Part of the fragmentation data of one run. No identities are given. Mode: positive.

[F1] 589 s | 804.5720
117.089, 100
157.101, 38
157.120, 48
175.131, 79
186.123, 39
331.209, 34
389.250, 83
447.292, 93
505.334, 87
563.377, 86
621.420, 63
679.462, 76
680.465, 36
737.501, 55

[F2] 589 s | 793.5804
87.043, 60
99.079, 32
108.084, 90
115.074, 58
117.089, 68
137.104, 26
157.119, 47
159.137, 19
166.126, 38
175.131, 100
190.901, 17
233.171, 24
291.213, 15
367.269, 19

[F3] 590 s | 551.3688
174.070, 3
175.065, 7
191.018, 4
232.114, 5
249.062, 4
298.344, 4
549.364, 5
551.372, 100

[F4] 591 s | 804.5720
115.074, 38
117.089, 75
157.102, 41
157.119, 38
175.131, 90
233.173, 38
389.252, 96
447.294, 94
505.334, 100
563.378, 83
621.419, 76
679.464, 67
737.504, 50
795.547, 40

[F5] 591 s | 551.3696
189.002, 2
203.091, 3
261.135, 3
298.347, 3
367.136, 3
549.331, 2
551.370, 100

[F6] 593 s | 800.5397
115.074, 16
117.089, 23
157.102, 10
157.120, 12
175.132, 16
331.207, 10
389.251, 30
447.291, 24
505.335, 22
563.376, 27
621.419, 26
679.462, 21
737.506, 19
800.539, 100

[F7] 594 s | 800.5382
115.074, 13
117.089, 21
157.121, 8
175.130, 16
389.251, 17
447.294, 21
448.298, 9
505.336, 24
563.380, 17
621.420, 18
679.459, 13
737.505, 9
795.549, 10
800.540, 100

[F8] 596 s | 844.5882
184.070, 3
337.102, 3
815.567, 4
816.064, 5
841.517, 2
842.595, 3
844.586, 100

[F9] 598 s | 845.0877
337.107, 1
816.064, 1
816.580, 1
841.591, 1
842.572, 2
843.574, 9
845.085, 100

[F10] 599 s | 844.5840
80.946, 1
284.814, 1
815.562, 1
841.912, 1
842.258, 1
842.580, 1
844.585, 100

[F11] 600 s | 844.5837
842.571, 1
844.585, 100

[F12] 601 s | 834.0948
115.074, 51
117.089, 66
157.102, 34
175.131, 50
186.122, 37
233.174, 36
389.250, 73
447.293, 100
505.333, 73
563.378, 59
621.415, 55
679.459, 61
737.503, 43
795.550, 35

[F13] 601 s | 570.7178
249.061, 2
490.005, 2
570.718, 100

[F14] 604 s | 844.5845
843.576, 9
844.078, 9
844.584, 100

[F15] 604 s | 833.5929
117.089, 94
157.102, 45
157.121, 43
175.132, 65
186.123, 51
389.251, 89
447.293, 100
505.335, 89
563.377, 96
621.420, 82
679.460, 76
737.502, 69
795.549, 48
830.063, 57

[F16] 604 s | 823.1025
87.043, 32
99.078, 28
108.084, 54
115.073, 47
117.089, 81
137.104, 17
157.120, 50
166.126, 12
175.131, 100
195.146, 9
233.174, 35
291.217, 17
367.271, 17
425.310, 10

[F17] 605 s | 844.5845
843.578, 8
844.078, 7
844.584, 100

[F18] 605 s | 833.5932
117.089, 83
175.131, 62
186.122, 42
233.173, 44
389.249, 96
447.292, 100
505.335, 84
563.379, 79
621.420, 86
679.463, 63
737.503, 56
795.548, 47
830.062, 82
830.568, 75

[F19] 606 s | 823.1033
87.042, 23
99.077, 20
101.095, 13
108.083, 50
115.074, 46
117.089, 100
137.105, 22
157.121, 38
166.128, 22
175.132, 96
233.172, 52
291.214, 19
309.228, 10
425.310, 12

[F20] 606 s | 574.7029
90.974, 5
191.021, 5
247.044, 7
249.062, 6
309.104, 7
505.337, 5
539.272, 5
564.376, 4
570.715, 8
571.050, 16
571.386, 100
571.721, 51
572.052, 22
572.401, 7

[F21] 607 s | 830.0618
115.073, 13
117.090, 26
157.102, 11
175.131, 23
233.173, 16
389.252, 35
447.290, 29
505.337, 27
563.377, 24
621.421, 24
679.463, 22
737.500, 18
795.546, 14
830.063, 100

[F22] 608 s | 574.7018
111.075, 5
189.003, 8
247.049, 7
249.040, 7
249.060, 10
309.107, 6
505.341, 8
563.377, 6
570.722, 6
571.051, 26
571.389, 100
571.723, 54
572.053, 20
572.399, 6

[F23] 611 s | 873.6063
190.898, 1
844.586, 1
845.093, 1
873.606, 100

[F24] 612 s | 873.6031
80.948, 1
871.574, 1
872.032, 1
873.605, 100

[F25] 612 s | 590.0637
333.196, 3
590.066, 100

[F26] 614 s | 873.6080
505.332, 1
871.589, 1
873.605, 100

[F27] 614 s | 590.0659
80.947, 1
174.069, 1
204.091, 1
247.044, 1
249.058, 1
255.154, 1
365.139, 1
590.065, 100

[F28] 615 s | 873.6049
871.589, 1
873.605, 100

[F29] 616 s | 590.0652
117.092, 1
142.936, 2
174.073, 1
204.087, 1
209.035, 1
233.111, 1
249.062, 1
261.135, 1
307.104, 1
389.250, 1
447.294, 1
505.334, 1
563.380, 1
590.064, 100

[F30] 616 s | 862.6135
117.089, 96
157.101, 57
175.132, 77
186.121, 42
233.173, 44
389.252, 87
447.295, 90
505.335, 92
563.378, 94
621.419, 100
679.459, 72
737.504, 69
795.546, 60
859.083, 58

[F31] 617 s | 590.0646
142.937, 4
174.067, 1
203.088, 1
232.117, 1
233.108, 1
247.045, 1
249.061, 1
333.202, 1
365.136, 1
447.290, 1
505.340, 1
563.385, 1
590.065, 100

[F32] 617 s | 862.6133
117.089, 79
175.131, 85
186.122, 56
233.173, 48
389.250, 86
447.293, 100
505.335, 92
563.379, 67
621.419, 73
679.461, 72
737.503, 60
795.546, 51
859.078, 47
859.583, 46

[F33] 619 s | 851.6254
87.042, 29
99.079, 27
108.084, 41
115.074, 40
117.089, 100
137.104, 28
157.120, 36
166.125, 10
175.131, 84
233.173, 44
234.177, 16
291.214, 19
349.256, 10
483.351, 9

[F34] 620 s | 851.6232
87.044, 27
99.079, 20
101.094, 13
108.084, 68
115.074, 38
117.089, 100
137.104, 13
157.121, 31
159.135, 17
166.126, 18
175.132, 66
204.153, 12
233.173, 36
367.267, 18

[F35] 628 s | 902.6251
563.368, 1
679.458, 1
795.554, 1
900.615, 1
900.706, 1
901.102, 1
902.626, 100

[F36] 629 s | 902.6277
117.089, 1
563.378, 1
902.626, 100

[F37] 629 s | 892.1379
115.074, 54
117.089, 100
157.118, 47
175.131, 96
233.174, 58
389.249, 87
447.293, 97
505.336, 79
563.377, 90
621.418, 93
679.460, 78
737.499, 73
795.547, 67
853.591, 51

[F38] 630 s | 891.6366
117.089, 97
175.132, 89
186.122, 93
233.173, 64
389.252, 77
447.291, 100
505.336, 81
563.379, 94
621.420, 94
679.459, 98
737.505, 90
853.591, 51
888.106, 87
888.608, 54

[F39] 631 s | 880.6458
87.042, 25
99.079, 21
108.084, 67
115.073, 31
117.089, 100
137.105, 22
157.120, 39
166.125, 21
173.116, 10
175.131, 96
233.174, 52
291.213, 19
367.268, 14
425.311, 10

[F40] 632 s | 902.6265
447.295, 1
563.374, 1
621.426, 1
902.627, 100

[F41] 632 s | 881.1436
87.042, 35
99.079, 22
108.084, 70
115.074, 60
117.089, 100
137.104, 32
157.121, 40
159.135, 14
175.131, 86
233.172, 45
291.212, 16
309.223, 13
367.270, 17
425.307, 14

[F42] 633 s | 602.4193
117.090, 57
313.197, 41
351.224, 47
371.240, 44
380.245, 83
389.250, 100
409.268, 76
409.769, 40
438.289, 81
438.787, 53
447.292, 78
467.308, 98
496.330, 47
505.335, 59

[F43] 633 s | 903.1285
901.625, 3
903.127, 100

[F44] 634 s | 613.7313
174.070, 4
249.055, 5
251.052, 4
307.101, 5
365.141, 4
389.250, 5
447.295, 5
563.386, 6
609.749, 9
610.078, 36
610.344, 9
610.416, 100
610.749, 33
611.082, 13

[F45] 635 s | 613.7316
174.069, 5
189.006, 4
203.092, 5
249.055, 5
307.100, 4
365.143, 6
481.231, 5
563.377, 5
609.747, 8
610.081, 39
610.416, 100
610.749, 37
611.085, 9
611.421, 4

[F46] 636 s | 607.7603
99.079, 46
115.962, 36
117.958, 54
174.069, 98
175.127, 37
203.095, 100
204.092, 47
210.037, 39
247.039, 49
249.061, 45
307.110, 37
355.060, 53
505.330, 60
604.426, 39

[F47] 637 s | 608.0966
115.074, 78
155.078, 68
174.070, 89
204.091, 66
232.110, 100
249.053, 77
355.067, 70
387.236, 73
505.330, 76
563.384, 71
605.294, 63
605.375, 65
605.431, 74

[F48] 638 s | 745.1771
99.080, 5
337.105, 6
438.289, 8
745.181, 100

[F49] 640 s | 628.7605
174.070, 2
223.059, 2
300.062, 2
355.067, 2
447.290, 2
628.760, 100

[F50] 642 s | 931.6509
930.641, 16
931.139, 18
931.647, 100
932.150, 84

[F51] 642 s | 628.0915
117.087, 4
190.902, 4
232.108, 6
247.047, 4
262.135, 5
290.160, 4
365.146, 6
467.304, 4
496.328, 5
505.326, 4
543.017, 7
625.041, 22
625.314, 6
628.087, 100

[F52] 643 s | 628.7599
73.045, 1
117.088, 1
174.070, 1
175.069, 1
203.092, 1
249.060, 1
305.088, 1
355.067, 1
365.143, 1
389.250, 1
409.265, 1
438.282, 1
505.329, 1
628.760, 100

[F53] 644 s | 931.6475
447.299, 1
679.462, 1
795.548, 1
853.583, 1
911.631, 1
931.647, 100

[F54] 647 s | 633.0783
174.071, 6
249.058, 5
307.095, 4
365.147, 3
481.227, 3
505.328, 4
563.382, 3
621.417, 7
629.093, 8
629.429, 77
629.764, 100
630.099, 45
630.435, 12
630.769, 4

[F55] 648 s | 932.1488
233.170, 1
505.340, 1
621.414, 1
737.509, 1
930.643, 2
932.148, 100

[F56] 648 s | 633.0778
115.960, 3
117.089, 3
247.046, 5
249.063, 5
251.052, 3
447.295, 3
505.336, 6
621.425, 5
629.093, 11
629.429, 61
629.763, 100
630.099, 45
630.429, 13
630.761, 5

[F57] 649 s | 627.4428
117.090, 7
155.076, 6
174.067, 10
175.068, 6
203.089, 6
232.109, 7
261.133, 8
447.295, 7
505.335, 10
525.352, 6
542.013, 6
621.420, 6
624.035, 100
625.033, 24

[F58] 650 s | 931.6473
157.104, 1
157.122, 1
186.120, 1
313.200, 1
447.300, 1
505.333, 1
621.416, 1
737.512, 1
931.646, 100

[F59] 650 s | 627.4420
117.088, 5
155.078, 5
174.070, 6
232.113, 7
249.057, 5
331.211, 5
355.065, 5
409.270, 5
447.291, 7
467.306, 4
542.012, 8
560.020, 5
624.033, 100
625.040, 17

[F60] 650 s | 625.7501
331.953, 3
393.969, 4
455.988, 3
475.991, 4
477.988, 5
478.994, 3
540.005, 13
541.009, 10
542.012, 2
558.016, 4
559.021, 3
622.029, 63
623.033, 100
624.035, 19

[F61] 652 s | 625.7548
393.971, 4
413.977, 2
415.972, 3
455.988, 3
477.990, 5
478.992, 3
540.005, 11
541.010, 8
542.015, 2
558.018, 4
559.020, 3
622.030, 66
623.032, 100
624.035, 16

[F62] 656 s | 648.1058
115.076, 1
233.111, 1
249.065, 1
337.104, 3
337.161, 1
338.109, 1
389.259, 2
409.765, 1
481.228, 1
525.348, 1
563.371, 1
621.422, 1
622.427, 1
648.106, 100

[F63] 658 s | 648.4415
115.077, 1
115.963, 1
117.957, 1
119.955, 1
174.071, 1
175.131, 1
331.203, 1
337.103, 1
351.218, 1
380.244, 1
447.294, 1
563.375, 1
621.412, 1
648.442, 100

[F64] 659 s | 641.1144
117.088, 44
380.244, 77
389.248, 70
409.267, 93
409.768, 37
429.281, 33
438.285, 100
438.782, 37
447.291, 69
467.310, 45
467.808, 34
496.332, 57
638.087, 57
638.424, 39

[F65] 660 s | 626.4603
478.989, 4
540.008, 3
541.010, 10
542.007, 3
559.019, 3
622.029, 3
623.032, 100
624.032, 25

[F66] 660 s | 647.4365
115.075, 5
117.094, 5
174.068, 5
175.069, 8
337.103, 14
380.240, 9
380.750, 5
389.248, 6
409.266, 7
438.286, 7
447.292, 12
505.337, 7
621.429, 6
647.435, 100

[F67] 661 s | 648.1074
337.104, 1
467.306, 1
648.107, 100

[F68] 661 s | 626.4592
117.090, 3
393.973, 2
394.967, 4
416.977, 2
456.988, 3
476.996, 2
477.990, 2
478.990, 4
540.009, 2
541.011, 12
559.023, 5
622.032, 3
623.032, 100
624.034, 27

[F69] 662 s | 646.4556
155.077, 55
203.091, 76
251.054, 44
261.137, 46
351.717, 43
380.240, 90
409.266, 42
438.288, 87
447.295, 100
467.310, 51
496.329, 75
505.332, 55
525.347, 43
621.418, 51

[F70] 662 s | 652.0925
337.105, 2
648.108, 6
648.442, 55
648.776, 100
649.110, 69
649.445, 20
649.777, 6

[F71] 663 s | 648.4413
337.104, 1
438.288, 1
447.295, 1
563.377, 1
648.441, 100

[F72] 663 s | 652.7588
191.017, 5
249.060, 7
307.101, 6
337.103, 16
423.192, 5
563.374, 6
621.418, 6
648.450, 10
648.771, 19
649.110, 86
649.444, 100
649.779, 40
650.105, 14
652.768, 11

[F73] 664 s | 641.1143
117.090, 45
351.223, 31
380.245, 64
389.250, 60
409.266, 75
409.766, 31
438.287, 100
438.788, 41
447.292, 74
467.309, 74
467.810, 33
496.329, 60
505.336, 36
525.349, 37

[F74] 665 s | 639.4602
117.089, 50
351.225, 55
380.244, 90
389.253, 61
409.266, 100
409.768, 43
438.286, 94
438.788, 48
447.292, 75
467.307, 97
467.809, 33
496.328, 57
505.335, 50
525.352, 51

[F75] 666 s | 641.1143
117.089, 46
351.222, 36
380.247, 61
380.746, 38
389.250, 79
409.266, 73
409.769, 37
438.288, 100
438.791, 47
447.293, 67
467.308, 68
496.329, 49
496.831, 35
505.335, 36

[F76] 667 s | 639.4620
175.130, 38
351.225, 41
371.238, 44
380.246, 85
389.252, 84
409.265, 100
409.769, 37
438.287, 87
438.791, 47
447.292, 92
467.310, 89
467.808, 47
496.329, 66
496.831, 47

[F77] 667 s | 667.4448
174.071, 6
203.096, 6
249.061, 4
261.132, 7
325.199, 5
648.108, 26
648.445, 27
648.773, 12
649.435, 5
667.454, 100

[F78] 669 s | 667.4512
117.959, 3
331.161, 2
365.138, 2
466.802, 2
648.104, 10
648.446, 9
648.775, 11
649.117, 2
649.443, 2
664.234, 1
667.454, 100

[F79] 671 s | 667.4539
115.962, 1
409.266, 1
447.294, 1
467.300, 1
496.332, 1
648.106, 6
648.446, 6
648.771, 2
649.103, 2
663.769, 1
667.453, 100

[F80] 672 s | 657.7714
117.090, 9
351.223, 8
380.243, 8
380.750, 7
408.259, 11
409.268, 15
429.278, 7
438.288, 20
445.280, 11
447.296, 10
467.301, 8
583.383, 7
611.398, 7
657.772, 100

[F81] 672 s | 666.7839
184.888, 2
290.156, 2
438.297, 2
633.850, 2
648.110, 3
648.446, 3
648.767, 4
649.108, 2
661.863, 2
663.462, 3
664.470, 2
666.783, 100

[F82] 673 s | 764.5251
763.997, 3
764.089, 3
764.192, 83
764.525, 100
764.860, 79

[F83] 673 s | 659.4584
186.121, 8
351.225, 9
380.246, 21
387.236, 8
389.250, 14
409.268, 20
438.282, 15
447.291, 13
467.304, 17
496.326, 10
496.825, 10
525.352, 9
657.437, 61
657.770, 100

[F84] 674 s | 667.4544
648.103, 1
667.454, 100

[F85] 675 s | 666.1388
409.271, 63
438.786, 59
447.292, 79
467.804, 50
505.332, 86
563.383, 50
648.107, 75
648.427, 69
661.442, 52
663.101, 69
664.449, 100

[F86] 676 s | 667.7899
666.782, 11
667.117, 11
667.292, 1
667.454, 91
667.579, 1
667.789, 100
668.124, 65

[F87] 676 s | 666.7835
81.029, 2
129.986, 2
371.240, 2
389.249, 3
409.270, 2
438.292, 2
438.795, 2
447.289, 2
467.310, 3
467.806, 2
553.872, 2
563.373, 2
621.425, 2
666.783, 100

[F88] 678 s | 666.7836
117.088, 3
157.101, 2
175.130, 3
371.235, 2
389.253, 4
409.263, 3
438.289, 3
447.294, 2
467.306, 3
496.333, 4
525.358, 2
554.367, 2
663.464, 3
666.784, 100

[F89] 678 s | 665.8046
117.088, 49
273.181, 38
365.133, 35
409.268, 54
438.286, 54
447.288, 100
496.327, 79
505.338, 47
554.873, 31
621.426, 79
622.425, 34
663.468, 36

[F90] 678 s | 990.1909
165.926, 3
988.687, 5
990.190, 100

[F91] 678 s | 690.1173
667.120, 11
667.453, 83
667.788, 100
668.124, 47
668.460, 30
668.676, 3
668.800, 6
686.445, 4
686.805, 5
687.135, 3
687.466, 4

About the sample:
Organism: Homo sapiens
Mass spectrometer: maXis
Method: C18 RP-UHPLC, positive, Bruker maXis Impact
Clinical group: pregnant
Material: vaginal swab
Treatment: before probiotic supplement
Study: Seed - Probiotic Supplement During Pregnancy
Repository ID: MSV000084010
